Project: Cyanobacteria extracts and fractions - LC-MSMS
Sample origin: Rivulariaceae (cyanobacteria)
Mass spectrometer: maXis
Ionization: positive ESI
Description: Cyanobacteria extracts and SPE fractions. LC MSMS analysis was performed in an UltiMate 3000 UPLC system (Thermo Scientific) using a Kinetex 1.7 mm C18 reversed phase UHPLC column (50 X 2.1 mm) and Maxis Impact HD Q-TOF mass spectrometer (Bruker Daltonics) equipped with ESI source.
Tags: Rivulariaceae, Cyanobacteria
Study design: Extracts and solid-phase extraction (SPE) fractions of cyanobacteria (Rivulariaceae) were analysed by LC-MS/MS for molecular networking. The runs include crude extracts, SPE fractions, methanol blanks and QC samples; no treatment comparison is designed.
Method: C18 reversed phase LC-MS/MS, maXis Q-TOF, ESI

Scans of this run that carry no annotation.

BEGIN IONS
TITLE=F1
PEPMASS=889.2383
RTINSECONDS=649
149.020 20
167.032 20
221.066 26
225.025 27
239.078 49
284.996 18
299.049 49
341.008 23
355.060 100
356.061 31
359.019 72
360.020 22
429.083 59
430.083 23
END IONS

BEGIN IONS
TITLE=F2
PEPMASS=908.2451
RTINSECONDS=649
223.046 22
281.038 10
284.996 13
299.049 32
355.060 100
356.061 27
357.060 18
359.020 27
360.019 10
371.093 36
372.093 13
429.082 24
430.083 12
445.113 15
END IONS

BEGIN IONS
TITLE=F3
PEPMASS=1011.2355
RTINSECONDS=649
373.063 16
447.086 59
448.086 20
449.083 12
467.098 14
521.106 16
541.120 45
542.120 24
543.117 19
943.246 100
944.248 98
945.247 79
946.247 39
947.246 18
END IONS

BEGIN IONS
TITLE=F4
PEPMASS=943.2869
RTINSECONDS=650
237.062 83
238.063 30
299.050 38
355.060 100
356.061 67
357.058 58
359.019 39
360.020 23
361.017 23
371.093 32
373.090 25
429.081 31
430.083 23
431.080 27
END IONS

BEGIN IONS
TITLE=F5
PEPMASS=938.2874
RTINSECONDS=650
223.045 13
237.062 64
238.063 14
284.996 15
299.049 36
355.061 100
356.061 36
357.059 19
359.020 37
371.092 37
372.093 13
429.082 36
430.084 14
445.114 13
END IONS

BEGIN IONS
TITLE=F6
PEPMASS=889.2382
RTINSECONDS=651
167.032 27
221.066 26
225.025 37
239.078 77
284.997 24
299.050 51
341.007 27
355.061 100
356.060 36
357.058 27
359.019 88
360.019 30
429.082 60
430.082 22
END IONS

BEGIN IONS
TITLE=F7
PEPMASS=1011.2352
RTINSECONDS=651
373.063 19
447.084 45
448.085 18
467.095 17
521.105 20
541.116 40
542.118 25
543.122 16
615.142 17
943.245 94
944.247 100
945.245 80
946.244 39
947.241 17
END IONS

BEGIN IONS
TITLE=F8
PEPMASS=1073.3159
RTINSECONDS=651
223.046 12
281.036 10
284.995 13
299.049 30
341.006 9
355.060 100
356.061 30
357.057 16
359.018 32
371.092 48
372.093 14
429.083 34
430.082 15
445.114 20
END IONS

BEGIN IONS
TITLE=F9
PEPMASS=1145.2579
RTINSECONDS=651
467.099 25
541.118 100
542.120 50
543.117 43
581.112 36
615.140 31
616.140 20
1077.273 74
1078.272 71
1079.268 72
1080.270 47
1141.220 30
1142.207 47
1143.199 28
END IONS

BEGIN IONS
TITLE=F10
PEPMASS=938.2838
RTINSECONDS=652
237.062 56
238.064 11
284.995 14
299.050 31
341.007 11
355.060 100
356.062 27
357.060 17
359.020 35
371.093 35
373.086 9
429.083 32
430.083 12
445.116 13
END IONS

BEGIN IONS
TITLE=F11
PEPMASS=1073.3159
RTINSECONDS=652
223.045 12
284.996 12
299.050 28
355.061 100
356.062 35
357.060 20
359.020 35
360.021 11
371.093 50
372.093 18
373.091 14
429.083 41
430.084 16
445.115 19
END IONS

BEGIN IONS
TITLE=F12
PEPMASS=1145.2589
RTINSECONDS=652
467.097 21
541.119 100
542.119 40
543.117 34
581.112 32
615.139 25
617.139 18
1077.273 74
1078.273 71
1079.271 64
1080.272 39
1141.219 28
1142.215 49
1143.204 29
END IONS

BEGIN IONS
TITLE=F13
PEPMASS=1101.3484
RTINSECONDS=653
167.031 18
239.081 22
299.049 21
355.059 27
467.098 35
541.118 100
542.119 62
543.119 34
581.108 32
582.115 17
615.139 38
616.141 18
1097.213 24
1098.217 32
END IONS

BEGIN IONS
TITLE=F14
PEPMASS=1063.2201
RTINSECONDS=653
134.993 4
149.014 2
239.075 2
299.052 4
355.061 3
417.017 2
431.079 2
565.065 2
923.128 3
925.144 2
992.199 2
993.196 2
1063.217 100
END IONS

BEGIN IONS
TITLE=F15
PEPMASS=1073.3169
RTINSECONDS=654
223.046 12
284.996 13
299.049 31
341.008 11
355.061 100
356.062 32
357.059 18
359.019 31
371.092 49
372.093 18
373.088 11
429.083 34
430.084 14
445.113 17
END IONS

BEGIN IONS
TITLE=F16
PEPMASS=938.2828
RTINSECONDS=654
223.045 16
237.063 48
238.062 13
281.034 11
299.049 30
341.009 14
355.061 100
356.062 29
357.059 14
359.020 35
371.094 33
429.084 28
430.083 19
445.117 16
END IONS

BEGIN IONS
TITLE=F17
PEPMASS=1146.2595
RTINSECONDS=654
467.100 18
541.119 100
542.119 49
543.117 30
581.111 37
582.113 18
583.110 15
615.138 35
616.139 22
1077.272 76
1078.273 62
1079.270 63
1080.270 39
1081.271 24
END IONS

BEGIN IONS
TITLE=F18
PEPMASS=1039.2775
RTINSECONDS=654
149.020 16
167.032 19
221.065 24
225.025 24
239.078 50
281.037 21
299.049 71
300.049 15
355.060 100
356.061 30
357.058 19
359.019 33
415.031 19
429.082 27
END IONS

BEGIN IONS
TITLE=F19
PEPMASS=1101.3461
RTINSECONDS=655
221.064 20
239.081 21
299.050 19
355.062 42
359.019 20
467.097 26
541.117 100
542.120 67
543.117 34
581.112 29
615.140 34
616.139 19
1098.223 22
1099.213 20
END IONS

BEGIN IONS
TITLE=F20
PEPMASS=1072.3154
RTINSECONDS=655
223.046 13
284.997 11
299.049 28
341.008 10
355.061 100
356.060 31
357.059 17
359.019 31
360.020 10
371.092 41
372.092 16
429.082 35
430.082 15
445.115 19
END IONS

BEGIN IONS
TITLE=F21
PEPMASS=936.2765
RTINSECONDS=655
223.043 11
237.061 50
281.037 12
299.048 23
355.061 100
356.060 36
359.017 24
360.022 14
371.092 29
372.093 12
429.081 48
430.082 21
445.114 17
936.279 15
END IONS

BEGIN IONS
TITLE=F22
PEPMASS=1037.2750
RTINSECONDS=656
149.019 15
167.032 16
221.066 23
225.025 28
239.078 43
281.037 21
299.049 56
300.049 19
355.060 100
356.062 31
357.059 16
359.019 37
415.029 22
429.082 29
END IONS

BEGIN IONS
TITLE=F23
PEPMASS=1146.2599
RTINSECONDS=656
467.099 22
541.119 100
542.119 44
543.116 28
581.111 34
582.113 14
583.112 14
615.139 30
616.142 16
1077.270 80
1078.271 65
1079.271 61
1080.271 37
1081.270 22
END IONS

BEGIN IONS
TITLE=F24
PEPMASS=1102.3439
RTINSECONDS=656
299.046 12
355.063 19
359.017 12
467.098 41
468.100 15
541.120 100
542.119 51
543.118 43
581.113 22
582.115 14
615.142 28
616.139 21
617.141 17
618.137 13
END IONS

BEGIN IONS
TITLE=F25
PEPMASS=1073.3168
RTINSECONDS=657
223.046 13
284.996 12
299.049 32
355.061 100
356.060 33
357.058 20
359.019 34
360.019 10
371.092 43
372.093 13
373.088 12
429.083 36
430.083 15
445.113 19
END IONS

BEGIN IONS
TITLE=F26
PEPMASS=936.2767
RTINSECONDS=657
237.060 48
281.040 9
284.999 10
299.049 31
355.060 100
356.063 22
359.019 30
371.092 43
372.093 12
429.081 26
430.083 10
431.080 12
445.108 14
936.271 12
END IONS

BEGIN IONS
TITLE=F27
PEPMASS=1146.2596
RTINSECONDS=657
467.095 21
541.118 100
542.119 42
543.119 38
581.112 34
582.111 18
615.140 30
616.139 15
655.131 16
1077.273 74
1078.271 72
1079.271 66
1080.270 48
1081.261 25
END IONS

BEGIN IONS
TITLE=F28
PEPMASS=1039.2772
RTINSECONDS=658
167.031 23
221.068 30
225.025 29
239.079 60
281.036 18
299.049 67
300.050 23
355.060 100
356.059 33
359.019 35
360.020 18
415.026 18
429.083 35
1036.244 21
END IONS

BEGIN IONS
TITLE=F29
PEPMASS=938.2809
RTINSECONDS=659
223.044 13
237.063 56
281.036 11
299.047 37
341.006 12
355.061 100
356.060 34
357.062 15
359.019 28
371.092 26
372.093 12
429.082 32
430.080 12
445.113 12
END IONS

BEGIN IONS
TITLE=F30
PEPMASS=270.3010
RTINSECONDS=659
97.068 4
102.095 3
184.185 4
186.201 37
226.236 12
227.239 9
254.228 3
270.302 100
END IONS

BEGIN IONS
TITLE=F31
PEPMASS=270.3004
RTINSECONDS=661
184.181 5
186.199 20
187.205 4
226.236 14
270.300 100
END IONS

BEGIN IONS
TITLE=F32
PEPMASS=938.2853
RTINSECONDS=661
223.043 14
237.062 71
299.049 32
341.007 11
355.062 100
356.062 34
357.063 15
359.019 28
371.092 45
372.094 19
373.080 15
429.083 44
430.084 14
445.116 16
END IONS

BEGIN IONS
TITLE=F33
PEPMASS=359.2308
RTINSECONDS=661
357.189 7
359.232 100
END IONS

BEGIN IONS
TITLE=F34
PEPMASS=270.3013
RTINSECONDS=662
102.095 3
184.186 8
186.201 34
187.205 4
226.238 16
270.301 100
END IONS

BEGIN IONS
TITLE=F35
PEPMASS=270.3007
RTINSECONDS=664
97.069 4
102.096 4
186.201 30
187.203 7
226.233 23
268.249 5
270.302 100
END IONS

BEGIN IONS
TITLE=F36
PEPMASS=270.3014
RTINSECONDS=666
102.095 6
186.199 50
226.236 29
227.236 6
270.302 100
END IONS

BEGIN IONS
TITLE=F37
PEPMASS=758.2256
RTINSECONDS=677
149.019 20
167.033 25
221.065 20
225.024 20
239.077 31
281.037 35
299.049 100
300.051 22
355.061 29
359.019 40
415.029 26
416.030 18
429.081 30
503.103 27
END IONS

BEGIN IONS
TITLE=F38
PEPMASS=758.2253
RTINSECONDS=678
149.019 27
167.032 24
221.066 21
225.025 25
239.078 41
281.037 36
299.049 100
300.049 28
355.061 44
359.019 52
360.017 21
415.030 38
429.082 31
503.104 30
END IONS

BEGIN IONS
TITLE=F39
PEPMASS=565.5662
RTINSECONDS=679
90.941 3
158.939 2
281.281 17
282.265 100
283.269 20
284.280 2
299.293 19
300.296 4
309.314 13
310.299 69
311.303 19
327.327 16
328.329 3
565.563 5
END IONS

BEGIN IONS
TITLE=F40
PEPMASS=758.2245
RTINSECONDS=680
149.019 25
167.032 23
221.066 19
225.024 24
239.078 32
281.037 31
299.049 100
300.050 25
355.060 37
359.019 46
360.019 20
415.029 34
429.083 27
503.102 24
END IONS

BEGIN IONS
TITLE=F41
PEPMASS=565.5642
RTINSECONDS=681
158.941 6
226.934 3
281.282 21
282.267 81
283.267 14
299.292 21
300.300 4
309.314 15
310.300 100
311.302 17
312.304 4
327.324 16
328.332 4
565.560 6
END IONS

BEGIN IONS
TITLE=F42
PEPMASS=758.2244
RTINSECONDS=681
149.020 30
167.032 26
221.066 20
225.025 25
239.078 41
281.037 37
299.049 100
300.049 27
341.006 18
355.061 40
359.019 55
415.030 35
429.082 26
503.103 23
END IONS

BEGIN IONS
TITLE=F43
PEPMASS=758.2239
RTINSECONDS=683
149.019 23
167.033 27
221.066 18
225.025 25
239.078 38
281.037 43
299.049 100
300.050 26
341.007 20
355.060 37
359.019 57
415.030 36
429.083 28
503.103 22
END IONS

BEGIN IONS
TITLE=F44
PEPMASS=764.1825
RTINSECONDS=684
149.020 26
167.032 29
239.078 33
299.049 57
300.050 51
301.047 66
302.048 25
356.060 26
357.056 25
361.018 44
417.028 26
431.080 25
432.079 25
764.181 100
END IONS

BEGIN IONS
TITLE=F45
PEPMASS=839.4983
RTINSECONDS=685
101.038 10
226.933 1
301.195 1
581.232 2
583.251 20
584.255 4
585.255 1
837.482 25
839.499 100
END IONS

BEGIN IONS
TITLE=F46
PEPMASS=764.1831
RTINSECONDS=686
149.019 42
239.077 40
281.037 38
283.035 34
299.049 100
300.049 66
301.048 81
302.048 41
357.059 45
359.022 44
360.019 38
361.017 49
417.029 40
764.179 97
END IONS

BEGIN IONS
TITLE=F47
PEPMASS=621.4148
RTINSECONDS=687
287.179 3
351.957 4
373.957 4
379.181 26
393.963 8
413.973 7
415.965 4
455.983 8
477.982 4
540.006 24
542.011 3
558.021 8
619.426 4
621.412 100
END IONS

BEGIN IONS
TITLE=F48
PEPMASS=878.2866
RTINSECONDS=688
163.036 2
181.049 2
223.046 1
237.062 100
238.063 20
239.061 10
240.062 1
299.051 1
311.086 7
312.087 2
313.085 1
385.108 1
END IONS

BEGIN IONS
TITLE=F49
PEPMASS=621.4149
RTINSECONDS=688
311.936 5
379.178 23
393.958 4
413.971 6
415.958 4
455.983 5
475.985 9
477.982 13
540.001 31
540.997 3
558.018 7
619.402 4
619.456 4
621.415 100
END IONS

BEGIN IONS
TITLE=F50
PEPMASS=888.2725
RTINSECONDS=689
149.019 8
163.037 37
181.049 21
221.066 9
225.024 14
237.062 100
238.064 25
239.078 32
299.048 28
311.084 24
312.087 8
355.061 12
359.023 10
429.080 9
END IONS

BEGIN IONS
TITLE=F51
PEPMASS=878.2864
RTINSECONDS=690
163.037 2
181.050 2
223.046 1
237.062 100
238.063 21
239.061 11
240.059 1
299.050 1
311.086 6
312.086 2
313.084 1
385.108 1
811.470 1
END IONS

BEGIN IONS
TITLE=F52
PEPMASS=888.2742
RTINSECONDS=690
149.020 19
163.036 26
167.030 12
181.051 35
221.065 16
225.025 27
237.062 100
238.063 29
239.076 31
281.036 13
299.048 29
311.087 34
355.062 17
359.018 12
END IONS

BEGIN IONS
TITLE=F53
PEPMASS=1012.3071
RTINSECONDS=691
223.045 13
237.062 62
238.064 15
284.995 12
299.049 28
355.061 100
356.061 30
357.060 20
359.020 30
371.092 40
372.094 15
429.083 36
430.084 18
445.115 13
END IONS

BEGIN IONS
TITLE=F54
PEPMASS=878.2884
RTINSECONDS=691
163.037 3
181.049 2
223.048 1
237.063 100
238.063 20
239.061 10
240.062 2
299.050 1
311.086 7
312.088 2
313.085 1
355.060 1
385.112 1
END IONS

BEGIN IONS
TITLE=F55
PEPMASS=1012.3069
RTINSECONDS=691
223.048 12
237.063 62
281.036 15
299.049 34
355.061 100
356.063 35
357.058 17
359.020 42
360.019 12
371.092 48
372.094 14
429.082 38
430.083 16
445.116 18
END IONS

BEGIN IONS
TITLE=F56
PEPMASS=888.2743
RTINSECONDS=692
163.036 26
181.050 33
221.066 12
225.026 19
237.062 100
238.063 27
239.076 22
281.038 11
299.049 25
311.087 41
355.062 18
356.063 11
359.020 10
385.108 11
END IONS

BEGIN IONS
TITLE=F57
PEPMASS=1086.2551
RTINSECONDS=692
447.087 21
467.097 16
521.108 44
522.109 14
523.107 14
541.121 49
542.121 24
595.129 16
615.139 18
1017.267 100
1018.272 89
1019.269 81
1020.272 52
1021.268 29
END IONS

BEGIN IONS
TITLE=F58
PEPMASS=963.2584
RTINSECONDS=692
149.019 23
167.033 22
221.067 31
225.025 35
239.079 62
281.039 35
299.049 100
300.051 25
355.062 89
356.063 34
359.020 72
415.031 36
429.083 63
430.084 24
END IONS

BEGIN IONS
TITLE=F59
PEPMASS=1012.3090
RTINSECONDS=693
223.048 12
237.062 57
238.064 15
299.050 35
355.060 100
356.061 33
357.057 19
359.019 32
371.092 46
372.094 15
429.083 40
430.085 17
445.115 20
503.106 11
END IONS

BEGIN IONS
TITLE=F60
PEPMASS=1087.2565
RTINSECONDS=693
447.087 17
467.096 19
521.107 49
522.109 23
523.107 16
541.118 54
542.119 24
595.128 16
615.136 16
1017.269 100
1018.270 97
1019.269 82
1020.269 41
1021.265 25
END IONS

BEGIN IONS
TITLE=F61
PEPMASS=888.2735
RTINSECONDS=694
149.019 15
163.038 28
181.050 36
225.026 18
237.063 100
238.064 23
239.077 31
281.038 12
299.049 25
311.086 50
312.086 11
355.061 18
359.020 16
385.111 16
END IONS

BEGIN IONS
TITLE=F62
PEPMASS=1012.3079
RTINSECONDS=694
237.062 58
238.063 13
284.996 14
299.050 36
355.060 100
356.061 31
357.059 15
359.020 35
371.093 42
372.095 14
373.088 10
429.083 40
430.083 15
445.114 16
END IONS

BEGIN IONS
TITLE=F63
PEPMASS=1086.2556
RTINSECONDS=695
447.087 14
467.098 15
521.108 40
522.109 15
541.120 46
542.118 22
543.116 15
595.128 13
615.140 15
1017.268 100
1018.268 92
1019.266 72
1020.268 45
1021.269 21
END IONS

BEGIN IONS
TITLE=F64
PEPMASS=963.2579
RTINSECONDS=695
149.020 27
167.032 22
221.067 28
225.025 34
239.078 58
281.038 33
299.049 100
300.049 23
341.008 21
355.061 74
356.061 26
359.020 66
415.029 29
429.082 42
END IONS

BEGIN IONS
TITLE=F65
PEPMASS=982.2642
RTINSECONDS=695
223.046 17
297.070 13
299.050 30
341.008 11
355.061 100
356.061 30
357.059 16
359.020 23
371.092 57
372.093 23
373.086 11
429.084 34
430.083 11
445.114 17
END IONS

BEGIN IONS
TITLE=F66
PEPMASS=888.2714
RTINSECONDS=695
163.037 35
181.048 41
190.051 14
221.068 16
225.025 36
237.061 100
238.062 21
299.049 38
311.086 42
355.060 20
356.063 14
359.018 21
385.106 14
429.082 17
END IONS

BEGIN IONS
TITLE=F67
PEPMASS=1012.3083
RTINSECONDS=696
223.046 13
237.062 68
238.063 15
284.996 13
299.049 42
355.061 100
356.061 36
357.059 17
359.019 35
371.092 43
372.093 17
429.083 41
430.083 14
445.114 16
END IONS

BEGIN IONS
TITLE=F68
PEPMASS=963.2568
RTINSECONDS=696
149.019 24
167.032 25
221.066 27
225.025 34
239.078 59
281.036 34
299.049 100
300.050 27
355.060 69
356.061 26
359.019 67
360.020 26
415.030 35
429.082 49
END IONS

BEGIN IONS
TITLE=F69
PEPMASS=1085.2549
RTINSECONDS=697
447.085 21
467.098 16
521.107 46
522.108 19
541.118 50
542.119 21
543.118 18
595.128 14
615.138 18
1017.265 100
1018.269 95
1019.265 83
1020.268 51
1021.264 20
END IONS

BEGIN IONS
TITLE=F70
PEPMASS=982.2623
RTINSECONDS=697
223.046 21
281.037 13
284.997 14
297.070 14
299.049 41
355.061 100
356.061 39
357.059 20
359.019 33
371.092 59
372.092 20
429.083 32
430.084 14
445.114 19
END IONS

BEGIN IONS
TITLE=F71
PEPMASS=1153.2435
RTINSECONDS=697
299.051 2
355.056 2
371.091 3
373.084 2
430.089 2
521.100 4
541.113 3
1017.266 100
1018.268 86
1019.269 87
1020.267 51
1021.267 15
1022.259 4
1151.270 3
END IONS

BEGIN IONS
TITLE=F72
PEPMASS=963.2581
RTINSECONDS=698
149.019 27
167.032 28
221.067 29
225.024 38
239.078 58
281.038 38
299.049 100
300.049 27
355.060 76
356.061 28
359.019 67
360.020 25
415.029 32
429.082 47
END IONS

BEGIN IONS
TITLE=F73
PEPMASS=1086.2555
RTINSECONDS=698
447.085 18
467.096 14
521.108 44
522.109 21
541.118 49
542.119 28
543.114 18
595.126 17
615.140 17
1017.266 100
1018.267 93
1019.265 75
1020.263 44
1021.266 25
END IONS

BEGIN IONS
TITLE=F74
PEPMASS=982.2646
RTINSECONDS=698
223.044 19
281.037 12
284.995 12
299.049 33
341.007 14
355.060 100
356.061 29
357.059 20
359.020 31
371.092 49
372.093 19
373.086 14
429.083 29
445.114 16
END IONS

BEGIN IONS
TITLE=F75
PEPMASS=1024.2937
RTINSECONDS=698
149.020 19
221.066 18
225.025 25
239.078 40
281.038 32
299.049 74
300.050 20
355.060 100
356.059 34
357.061 23
359.018 59
415.032 22
429.083 66
430.085 26
END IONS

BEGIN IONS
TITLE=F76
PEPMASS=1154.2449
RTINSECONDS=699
355.061 3
357.056 3
359.020 3
361.021 2
1017.265 100
1018.266 91
1019.265 73
1020.265 52
1021.264 27
1022.265 8
1023.279 3
1151.276 5
1152.285 3
1154.238 3
END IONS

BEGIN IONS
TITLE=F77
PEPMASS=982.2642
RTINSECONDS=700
223.046 19
281.038 13
284.997 11
297.070 14
299.049 36
355.061 100
356.061 34
357.060 17
359.019 33
371.092 50
372.093 22
429.083 27
430.082 15
445.114 18
END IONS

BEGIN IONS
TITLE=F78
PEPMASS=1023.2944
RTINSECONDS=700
167.033 19
221.065 28
225.025 23
239.078 57
281.036 30
299.049 86
300.051 20
355.061 100
356.062 30
357.060 30
359.020 62
429.081 52
430.082 20
503.104 19
END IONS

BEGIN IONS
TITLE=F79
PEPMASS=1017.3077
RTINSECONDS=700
237.062 79
238.063 22
299.048 42
355.061 100
356.061 62
357.059 52
359.019 37
361.017 22
371.092 37
372.093 25
373.089 24
429.082 31
430.084 20
431.081 22
END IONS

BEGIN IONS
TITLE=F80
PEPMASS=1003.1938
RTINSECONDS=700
356.055 4
415.034 3
467.100 5
1003.192 100
END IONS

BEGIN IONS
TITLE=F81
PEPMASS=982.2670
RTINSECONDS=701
223.045 18
281.037 12
284.996 16
299.050 33
355.061 100
356.060 35
357.060 18
359.020 35
371.093 49
372.093 17
373.086 12
429.084 37
430.084 16
445.114 17
END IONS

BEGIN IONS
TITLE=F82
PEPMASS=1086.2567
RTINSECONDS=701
447.087 23
467.098 19
521.106 44
522.107 20
541.117 55
542.122 34
543.116 22
595.126 11
615.136 22
1017.269 100
1018.268 93
1019.266 81
1020.266 40
1021.270 25
END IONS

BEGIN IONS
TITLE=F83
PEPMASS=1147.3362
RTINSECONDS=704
223.045 11
284.997 11
299.048 31
355.059 100
356.060 34
357.058 19
359.018 32
360.021 12
371.091 55
372.093 15
373.089 13
429.083 39
430.082 15
445.113 20
END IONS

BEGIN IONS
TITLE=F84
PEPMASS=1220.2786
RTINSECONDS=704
467.098 29
541.119 100
542.119 43
543.117 37
615.138 34
616.143 16
617.136 15
655.130 27
656.136 19
1151.291 66
1152.289 62
1153.286 65
1154.294 45
1155.297 28
END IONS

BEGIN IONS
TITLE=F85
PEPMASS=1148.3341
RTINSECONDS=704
239.078 8
284.998 8
299.049 34
355.060 100
356.061 32
357.058 20
359.020 26
371.092 53
372.093 22
373.089 12
429.083 36
430.084 14
431.079 12
445.115 20
END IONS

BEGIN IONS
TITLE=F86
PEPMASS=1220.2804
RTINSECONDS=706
467.101 36
541.119 100
542.120 46
543.116 34
615.139 34
616.136 19
617.139 15
655.131 30
656.130 16
1151.292 60
1152.293 61
1153.288 65
1154.288 42
1155.290 23
END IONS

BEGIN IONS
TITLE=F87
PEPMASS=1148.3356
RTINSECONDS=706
284.997 14
299.048 27
355.060 100
356.062 29
357.060 21
359.019 34
360.020 12
361.018 9
371.092 60
372.092 19
373.086 13
429.085 37
430.083 20
445.115 23
END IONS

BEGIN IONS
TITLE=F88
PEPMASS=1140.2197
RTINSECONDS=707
167.030 2
221.063 2
284.996 2
299.047 2
341.002 2
355.063 12
356.063 2
359.023 3
371.095 5
429.082 8
445.118 3
1137.240 8
1138.231 8
1140.218 100
END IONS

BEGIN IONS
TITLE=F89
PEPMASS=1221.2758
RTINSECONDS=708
467.100 35
468.098 22
541.120 100
542.118 56
543.115 31
615.139 41
616.135 27
655.132 38
656.132 22
1151.290 65
1152.287 98
1153.287 61
1154.286 59
1155.282 29
END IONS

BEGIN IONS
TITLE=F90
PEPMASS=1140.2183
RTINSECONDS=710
299.053 2
355.065 5
356.060 2
474.996 1
609.990 1
818.997 1
832.053 1
851.061 1
1051.165 2
1077.272 1
1137.234 5
1138.232 6
1140.218 100
END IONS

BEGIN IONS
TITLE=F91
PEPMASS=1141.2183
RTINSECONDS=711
221.064 1
239.083 2
299.051 2
355.059 3
359.018 3
371.090 1
429.076 2
839.498 1
908.069 1
1051.180 2
1137.244 4
1138.242 9
1139.220 100
1141.218 95
END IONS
